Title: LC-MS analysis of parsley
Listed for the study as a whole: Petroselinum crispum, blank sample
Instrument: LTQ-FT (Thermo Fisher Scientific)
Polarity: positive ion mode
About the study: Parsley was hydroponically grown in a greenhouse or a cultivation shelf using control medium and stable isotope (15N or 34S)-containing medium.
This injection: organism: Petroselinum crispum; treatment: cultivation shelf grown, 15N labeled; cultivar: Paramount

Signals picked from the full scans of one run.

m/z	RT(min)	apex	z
475.217	46.64	7.5e4	-
591.338	46.64	4.0e4	-
483.722	46.64	2.9e4	-
450.511	46.64	2.4e4	-
418.279	46.72	8.0e4	-
465.138	46.72	6.6e4	-
421.208	46.72	5.5e4	-
303.086	46.72	5.3e4	-
785.380	46.72	3.5e4	-
535.108	46.79	2.1e5	-
857.399	46.79	1.2e5	-
729.276	46.79	7.9e4	-
639.259	46.79	7.5e4	-
339.092	46.79	4.5e4	-
609.221	46.79	2.4e4	-
1245.314	46.85	2.0e5	1
477.140	46.85	5.6e4	-
803.426	46.85	4.4e4	-
1301.303	46.92	2.0e5	1
737.230	46.92	1.3e5	-
1215.301	46.92	8.8e4	1
476.248	46.92	7.2e4	-
746.097	46.92	4.3e4	-
609.348	46.99	8.8e4	-
666.255	46.99	5.2e4	-
509.129	46.99	3.0e4	-
436.217	46.99	2.9e4	-
479.118	47.05	1.0e5	-
683.247	47.05	7.2e4	-
699.285	47.05	3.9e4	-
549.289	47.05	3.8e4	-
649.254	47.05	2.5e4	-
649.142	47.05	2.2e4	-
451.087	47.10	1.5e5	1
395.190	47.10	9.4e4	-
769.385	47.10	9.1e4	1
324.208	47.10	4.2e4	-
499.186	47.10	3.9e4	-
566.315	47.10	2.8e4	-
1005.469	47.10	2.8e4	-
377.149	47.15	1.4e5	-
667.152	47.15	8.7e4	-
459.148	47.15	5.3e4	-
511.158	47.15	2.4e4	-
823.265	47.22	1.7e5	-
525.363	47.22	1.4e5	-
655.249	47.22	2.7e4	-
434.202	47.29	1.3e5	-
399.165	47.29	9.9e4	-
931.436	47.29	8.5e4	1
723.140	47.29	5.5e4	-
549.128	47.29	3.6e4	-
855.385	47.36	1.1e5	1
1083.259	47.43	1.7e5	-
697.265	47.43	9.2e4	1
671.249	47.43	6.8e4	-
680.271	47.43	6.2e4	-
464.249	47.43	5.0e4	-
681.166	47.50	1.7e5	-
525.214	47.50	1.6e5	1
1215.302	47.50	7.6e4	-
521.332	47.50	3.9e4	-
715.270	47.50	3.2e4	-
655.176	47.55	1.5e5	-
507.183	47.55	7.7e4	-
665.374	47.55	5.5e4	-
683.393	47.55	5.0e4	-
453.116	47.59	1.4e5	-
807.313	47.59	1.4e5	-
321.081	47.59	1.3e5	-
527.269	47.59	6.9e4	-
697.363	47.59	2.8e4	-
514.286	47.63	6.4e4	-
462.234	47.63	4.4e4	-
589.323	47.63	4.0e4	-
516.973	47.76	1.0e5	-
748.641	47.76	8.0e4	-
650.432	47.76	5.0e4	-
519.114	47.82	1.8e5	-
843.096	47.82	1.7e5	-
130.234	47.82	1.4e5	-
519.213	47.82	1.2e5	-
747.082	47.82	1.0e5	-
651.473	47.82	9.4e4	-
967.429	47.82	9.1e4	-
518.837	47.82	8.8e4	-
675.753	47.82	7.9e4	-
562.952	47.89	1.3e5	-
964.826	47.89	1.2e5	-
962.242	47.89	1.2e5	-
650.882	47.89	1.1e5	2
651.433	47.89	1.0e5	-
652.392	47.89	5.7e4	-
653.055	47.89	4.6e4	-
650.473	47.89	4.5e4	-
650.187	47.89	4.1e4	-
560.321	47.95	8.9e4	-
610.563	47.95	6.2e4	-
750.204	48.01	1.3e5	-
673.221	48.01	9.1e4	-
463.123	48.06	1.4e5	-
746.100	48.16	7.5e4	-
609.349	48.16	7.1e4	-
745.095	48.16	7.0e4	-
535.108	48.22	1.2e5	-
721.194	48.22	1.0e5	-
435.178	48.34	1.6e5	-
417.174	48.39	1.0e5	-
293.128	48.39	5.8e4	-
399.164	48.39	5.8e4	-
776.115	48.39	5.5e4	-
599.057	48.39	2.4e4	-
502.265	48.56	9.3e4	-
962.240	48.61	9.1e4	-
677.029	48.61	7.1e4	-
549.123	48.77	1.3e5	-
490.190	48.77	1.2e5	-
1120.609	48.77	1.1e5	-
879.257	48.77	1.0e5	-
249.060	48.77	8.9e4	-
231.050	48.77	7.4e4	-
682.051	48.77	6.8e4	-
681.425	48.77	6.5e4	-
681.469	48.77	5.3e4	-
895.226	48.83	1.6e5	-
479.103	48.83	1.5e5	-
451.121	48.83	1.4e5	-
750.205	48.83	1.3e5	-
967.428	48.83	1.1e5	-
524.085	48.83	9.3e4	-
289.107	48.83	7.2e4	-
847.069	48.83	6.7e4	-
523.078	48.83	6.3e4	-
523.348	48.90	2.0e5	-
614.742	48.90	1.3e5	-
964.829	48.90	1.3e5	-
517.717	48.90	1.2e5	-
562.074	48.90	1.1e5	-
516.973	48.90	9.9e4	-
677.021	48.90	8.5e4	-
959.684	48.90	8.5e4	-
563.831	48.90	5.0e4	-
674.485	48.90	4.9e4	-
493.188	48.96	1.8e5	-
705.268	48.96	1.4e5	-
699.282	48.96	1.4e5	-
561.197	48.96	1.2e5	-
747.090	48.96	9.1e4	-
1124.103	48.96	9.0e4	-
683.070	48.96	8.3e4	-
1333.284	48.96	7.3e4	-
683.022	48.96	5.0e4	-
642.217	49.02	1.2e5	-
521.332	49.08	1.1e5	-
464.249	49.21	7.7e4	-
697.265	49.27	1.7e5	1
513.160	49.27	1.7e5	-
680.272	49.27	1.0e5	-
530.187	49.27	9.0e4	-
663.260	49.27	5.9e4	-
455.117	49.27	5.6e4	-
671.963	49.27	2.6e4	-
607.163	49.34	1.5e5	-
697.359	49.34	4.9e4	-
349.112	49.34	3.8e4	-
517.163	49.34	3.0e4	-
504.280	49.41	1.0e5	-
476.249	49.41	7.3e4	-
211.169	49.41	6.3e4	-
497.178	49.41	4.7e4	-
1301.307	49.41	2.9e4	-
995.300	49.48	7.9e4	-
655.252	49.48	3.8e4	1
681.380	49.48	2.6e4	-
595.165	49.55	3.3e4	-
667.390	49.55	2.7e4	-
565.155	49.63	1.9e5	1
295.103	49.63	5.2e4	-
457.211	49.63	2.6e4	-
391.286	49.63	2.2e4	-
466.264	49.70	1.9e5	1
317.196	49.70	1.3e5	-
469.229	49.70	8.6e4	-
339.092	49.70	6.2e4	-
462.233	49.70	3.8e4	-
829.450	49.70	2.8e4	-
713.325	49.77	1.2e5	-
607.334	49.77	5.2e4	-
521.332	49.84	1.6e5	1
553.154	49.84	6.3e4	-
538.358	49.84	3.6e4	-
535.105	49.84	2.9e4	-
683.384	49.91	1.4e5	-
483.186	49.91	1.3e5	-
597.254	49.91	5.4e4	-
419.191	49.91	4.7e4	-
755.405	49.98	1.9e5	1
614.059	49.98	5.6e4	-
715.259	49.98	5.0e4	-
839.163	49.98	3.5e4	-
846.074	49.98	3.3e4	-
772.429	49.98	2.9e4	-
1169.263	50.03	1.7e5	1
1255.262	50.03	1.7e5	-
1285.281	50.03	1.0e5	-
748.645	50.03	3.3e4	-
520.714	50.03	2.3e4	-
589.259	50.08	7.9e4	-
518.989	50.08	2.8e4	-
459.222	50.15	1.4e5	-
559.144	50.15	8.1e4	-
684.386	50.15	5.7e4	-
1382.211	50.15	3.6e4	-
395.097	50.15	3.5e4	-
637.239	50.15	3.4e4	-
518.090	50.15	2.7e4	-
419.227	50.22	6.1e4	-
665.373	50.22	5.2e4	-
537.217	50.29	1.2e5	-
639.264	50.29	3.7e4	-
476.176	50.29	3.5e4	-
593.181	50.29	3.3e4	-
605.263	50.29	3.0e4	-
391.285	50.29	2.0e4	-
707.217	50.35	2.0e5	1
654.170	50.35	2.6e4	-
695.216	50.42	1.1e5	-
249.206	50.42	3.2e4	-
609.348	50.49	1.7e5	1
495.244	50.56	2.1e5	-
1067.230	50.56	1.5e5	-
525.197	50.56	1.4e5	-
442.264	50.56	6.5e4	-
1127.649	50.56	3.1e4	-
637.273	50.63	1.1e5	-
423.165	50.72	1.1e5	-
607.330	50.72	6.7e4	-
763.245	50.78	1.5e5	1
631.232	50.78	1.0e5	-
753.390	50.78	6.6e4	-
610.565	50.78	2.8e4	-
1125.877	50.78	2.2e4	-
713.260	50.85	9.2e4	1
819.209	50.85	8.9e4	-
693.169	50.85	4.5e4	-
1122.361	50.85	3.1e4	-
518.840	50.85	3.0e4	-
199.988	50.85	2.0e4	-
403.196	50.91	8.5e4	-
483.243	50.91	5.2e4	-
644.067	50.91	3.5e4	-
394.926	50.91	3.3e4	-
1199.265	50.96	6.9e4	1
665.280	50.96	4.3e4	-
1024.275	50.96	3.4e4	-
525.230	50.96	2.5e4	-
611.217	51.02	1.7e5	1
575.196	51.02	1.2e5	-
647.128	51.02	4.9e4	-
471.205	51.02	4.4e4	-
858.433	51.02	3.5e4	-
643.061	51.02	2.2e4	-
841.404	51.07	9.6e4	1
555.264	51.07	6.6e4	-
309.133	51.07	3.9e4	-
575.345	51.07	3.1e4	-
391.285	51.07	2.1e4	-
227.982	51.07	2.0e4	-
770.382	51.14	2.2e4	-
460.181	51.23	1.7e5	-
443.154	51.23	1.3e5	-
425.144	51.23	1.2e5	-
851.259	51.23	8.8e4	1
995.305	51.23	8.5e4	-
765.255	51.23	6.3e4	-
741.201	51.23	3.7e4	-
541.249	51.32	4.8e4	-
500.271	51.32	2.8e4	-
607.332	51.41	8.9e4	-
699.280	51.41	6.3e4	-
787.205	51.41	3.5e4	-
935.317	51.57	2.0e5	-
487.193	51.57	4.3e4	-
715.271	51.57	3.0e4	-
847.232	51.57	2.4e4	-
631.202	51.64	1.3e5	1
1103.277	51.64	5.6e4	-
698.268	51.64	3.9e4	-
643.218	51.64	3.9e4	-
719.218	51.72	1.1e5	1
888.929	51.72	7.3e4	-
273.123	51.72	6.5e4	-
487.327	51.72	4.2e4	-
1088.548	51.78	2.0e5	-
656.327	51.78	2.0e5	2
265.092	51.78	1.7e5	-
877.431	51.78	1.7e5	-
427.144	51.78	1.6e5	-
444.212	51.78	1.5e5	-
887.426	51.78	1.4e5	-
888.426	51.78	1.4e5	-
871.452	51.78	1.4e5	-
463.194	51.78	1.3e5	-
667.291	51.78	1.1e5	-
875.925	51.78	1.0e5	-
559.186	51.78	6.8e4	-
479.155	51.78	5.8e4	-
843.097	51.78	5.4e4	-
519.212	51.78	5.3e4	-
562.072	51.78	5.0e4	-
1124.110	51.78	4.7e4	-
747.092	51.78	4.6e4	-
748.639	51.78	4.0e4	-
541.209	51.78	3.8e4	-
846.085	51.78	2.6e4	-
963.253	51.84	2.0e5	1
873.429	51.84	1.6e5	1
1045.247	51.84	1.4e5	-
902.380	51.84	1.2e5	1
281.108	51.84	8.0e4	-
478.150	51.84	7.7e4	-
525.163	51.84	5.3e4	-
1127.648	51.84	4.4e4	-
612.645	51.84	4.1e4	-
1047.241	51.84	3.0e4	-
613.695	51.84	2.7e4	-
564.723	51.84	2.2e4	-
623.269	51.89	4.2e4	-
518.837	51.89	2.6e4	-
581.244	51.96	1.8e5	-
699.286	51.96	1.6e5	-
793.290	51.96	8.7e4	-
993.264	51.96	8.0e4	-
407.081	51.96	5.8e4	-
967.427	51.96	4.3e4	-
449.238	52.04	1.8e5	-
287.185	52.04	7.1e4	-
317.196	52.04	2.9e4	-
575.141	52.04	2.6e4	-
1077.248	52.11	7.6e4	-
751.373	52.11	4.6e4	-
467.268	52.11	2.9e4	-
429.138	52.19	1.2e5	-
446.165	52.19	6.4e4	-
575.344	52.19	5.3e4	-
665.173	52.27	1.3e5	-
483.134	52.27	1.1e5	-
823.301	52.27	9.4e4	-
823.296	52.35	1.7e5	-
627.287	52.35	4.6e4	-
569.241	52.35	2.6e4	-
641.150	52.44	1.2e5	-
921.301	52.44	6.3e4	-
839.379	52.44	2.4e4	-
227.982	52.44	2.0e4	-
198.185	52.52	3.2e4	-
485.238	52.52	2.1e4	-
503.250	52.61	3.3e4	-
783.232	52.70	1.6e5	-
439.221	52.70	5.4e4	-
641.265	52.78	2.0e5	1
614.317	52.78	5.8e4	-
720.192	52.78	5.3e4	2
829.203	52.78	5.1e4	-
658.290	52.78	4.1e4	-
605.113	52.78	2.4e4	-
1112.062	52.85	1.3e5	2
466.264	52.85	8.1e4	-
1112.812	52.85	8.0e4	-
1112.310	52.92	1.4e5	-
937.334	52.92	7.8e4	-
627.290	52.99	1.5e5	1
721.238	52.99	1.1e5	1
637.241	52.99	7.8e4	1
857.212	52.99	6.3e4	1
483.133	52.99	4.3e4	-
609.346	52.99	3.8e4	-
566.159	52.99	3.1e4	-
875.262	52.99	2.8e4	-
481.228	52.99	2.8e4	-
455.155	52.99	2.6e4	-
607.330	52.99	2.3e4	-
673.218	52.99	2.3e4	-
851.258	53.05	1.4e5	1
995.373	53.05	7.9e4	-
681.272	53.05	7.7e4	1
207.159	53.05	4.6e4	-
651.258	53.15	2.0e5	1
593.353	53.15	3.2e4	-
959.685	53.15	2.7e4	-
697.261	53.15	2.5e4	-
518.464	53.15	2.4e4	-
509.164	53.24	1.9e5	-
425.091	53.24	3.0e4	-
562.072	53.24	2.6e4	-
541.209	53.32	7.5e4	-
473.144	53.32	4.7e4	-
967.406	53.32	2.9e4	-
469.135	53.32	2.6e4	-
479.154	53.40	1.8e5	-
